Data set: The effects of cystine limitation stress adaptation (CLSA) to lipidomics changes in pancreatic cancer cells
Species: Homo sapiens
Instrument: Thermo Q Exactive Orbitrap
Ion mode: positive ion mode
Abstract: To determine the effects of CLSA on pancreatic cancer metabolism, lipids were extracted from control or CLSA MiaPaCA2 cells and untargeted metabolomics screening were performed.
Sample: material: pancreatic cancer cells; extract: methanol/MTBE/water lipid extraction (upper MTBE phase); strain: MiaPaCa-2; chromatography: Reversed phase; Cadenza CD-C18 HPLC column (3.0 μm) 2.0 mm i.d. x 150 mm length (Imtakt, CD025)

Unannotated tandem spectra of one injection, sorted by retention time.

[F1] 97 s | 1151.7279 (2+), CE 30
above 30% of base peak: [164.107	169.100	190.122	228.243	320.171	496.612	595.839	626.555	676.102	691.648	740.424	743.433	781.954	810.149	835.653	861.502	933.542	995.608	1081.223	1108.870	1655.366	2078.049]

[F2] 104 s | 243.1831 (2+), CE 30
above 30% of base peak: [102.092	123.117	243.183	302.196]
10-30%: [62.061	193.139]
below 10%: [57.071	67.055	81.071	85.065	95.086	103.095	124.120	128.107	173.123	184.170	193.640	202.107	303.200	345.238	424.306	425.309]

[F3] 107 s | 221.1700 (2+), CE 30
above 30% of base peak: [58.066	102.092	123.117	171.125	221.170	258.170]
10-30%: [57.071	62.061	81.071	140.143	165.055	302.196	380.280]
below 10%: [85.065	90.977	137.060	161.096	171.627	175.112	179.107	193.122	259.173]

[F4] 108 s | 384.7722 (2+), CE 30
above 30% of base peak: [102.092	384.772]
10-30%: [123.117	202.107	234.178	334.728	585.375]
below 10%: [62.061	81.071	84.081	102.128	123.042	128.107	137.057	184.170	193.139	234.680	284.186	302.196	335.230	485.286	586.377]

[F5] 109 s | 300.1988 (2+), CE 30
above 30% of base peak: [89.060	102.092	123.117	133.086	193.139	216.123]
10-30%: [58.066	62.061	81.071	100.076	136.062	143.094	159.065	177.112	193.640	202.108	250.154	283.175	300.199	302.196	416.228]
below 10%: [200.148]

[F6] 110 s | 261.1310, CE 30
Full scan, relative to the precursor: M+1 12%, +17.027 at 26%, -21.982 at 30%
above 30% of base peak: [261.131]
below 10%: [107.967]

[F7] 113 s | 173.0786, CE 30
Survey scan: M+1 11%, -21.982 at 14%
above 30% of base peak: [173.079]
below 10%: [86.097]

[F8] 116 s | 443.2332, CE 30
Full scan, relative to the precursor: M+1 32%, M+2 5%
above 30% of base peak: [443.233]
10-30%: [415.201]

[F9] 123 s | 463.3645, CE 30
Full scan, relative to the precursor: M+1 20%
above 30% of base peak: [88.113]
below 10%: [74.097	102.128	376.259]

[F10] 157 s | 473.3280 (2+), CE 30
above 30% of base peak: [89.060	121.065	133.086]
10-30%: [87.045	102.128	165.091	177.112	233.190	277.216]
below 10%: [69.041	88.113	97.258	102.068	103.131	131.070	147.081	155.099	175.096	191.107	209.117	221.138	315.062]

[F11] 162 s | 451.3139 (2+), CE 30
above 30% of base peak: [89.060	121.065	133.086]
10-30%: [87.045	165.091	177.112	277.216]
below 10%: [69.098	73.066	80.055	88.113	89.116	93.070	97.256	102.068	102.128	131.070	147.081	155.099	175.097	209.118	233.190]

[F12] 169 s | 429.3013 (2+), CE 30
above 30% of base peak: [89.060	102.128	121.065	133.086	165.091]
10-30%: [87.045	88.113	103.132	177.112	233.191	277.216]
below 10%: [60.082	69.336	69.338	74.097	85.102	89.116	97.255	102.068	131.070	147.080	209.118]

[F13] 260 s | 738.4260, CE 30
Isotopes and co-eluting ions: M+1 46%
above 30% of base peak: [102.128]
10-30%: [85.102]
below 10%: [60.082]

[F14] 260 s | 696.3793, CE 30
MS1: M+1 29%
above 30% of base peak: [60.082]
below 10%: [59.061	102.128	581.244]

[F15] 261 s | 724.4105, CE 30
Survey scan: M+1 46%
above 30% of base peak: [88.113]
below 10%: [71.086	102.128]

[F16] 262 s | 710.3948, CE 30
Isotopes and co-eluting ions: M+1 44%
above 30% of base peak: [74.097]
below 10%: [57.071	69.482	102.128]

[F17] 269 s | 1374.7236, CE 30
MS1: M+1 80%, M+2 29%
above 30% of base peak: [102.128]

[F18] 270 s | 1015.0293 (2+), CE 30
above 30% of base peak: [581.243	637.305]
10-30%: [525.181	582.247	638.309]
below 10%: [337.023	393.088	526.185	583.249	637.359	639.315	659.290	1546.421	2028.786]

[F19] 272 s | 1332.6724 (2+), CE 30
above 30% of base peak: [581.243	637.306]
10-30%: [525.182	638.309]
below 10%: [186.557	430.476	473.404	582.247	659.288	697.433	914.975	998.861	1134.574	1572.141	2017.345]

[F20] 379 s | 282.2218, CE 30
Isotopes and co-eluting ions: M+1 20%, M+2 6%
above 30% of base peak: [282.222]
below 10%: [59.050	81.071	87.045	101.060	123.081	134.096	211.131]

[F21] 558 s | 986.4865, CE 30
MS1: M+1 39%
above 30% of base peak: [102.128]
10-30%: [85.102]
below 10%: [119.086]

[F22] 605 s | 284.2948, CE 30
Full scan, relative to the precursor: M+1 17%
above 30% of base peak: [284.295]
below 10%: [102.128]

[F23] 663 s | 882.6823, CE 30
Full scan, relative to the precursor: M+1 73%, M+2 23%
above 30% of base peak: [102.128]
below 10%: [85.102	149.023]

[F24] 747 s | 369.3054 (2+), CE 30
above 30% of base peak: [116.107	123.117	283.263	316.212	340.321]
10-30%: [69.405	76.076	81.071	102.128	209.079	369.304	455.347	540.426]
below 10%: [59.061	62.061	95.086	97.257	102.092	241.185	327.077	341.324	438.321]

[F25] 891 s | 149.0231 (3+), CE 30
above 30% of base peak: [149.023]
10-30%: [121.029]
below 10%: [59.050	70.504	73.065	80.948	87.045	88.040	90.019	93.070	105.034	107.086	121.101	133.075	167.034	226.047]

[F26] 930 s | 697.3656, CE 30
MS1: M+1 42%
above 30% of base peak: [102.128]
10-30%: [85.102]

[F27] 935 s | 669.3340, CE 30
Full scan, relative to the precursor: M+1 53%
above 30% of base peak: [74.097]
below 10%: [57.071	102.128]

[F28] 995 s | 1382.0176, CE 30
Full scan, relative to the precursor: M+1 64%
above 30% of base peak: [184.073]
below 10%: [125.000	198.089]

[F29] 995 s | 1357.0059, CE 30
above 30% of base peak: [184.073]
below 10%: [125.000	185.077]

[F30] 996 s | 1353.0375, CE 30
above 30% of base peak: [184.073]
below 10%: [104.107	125.000]
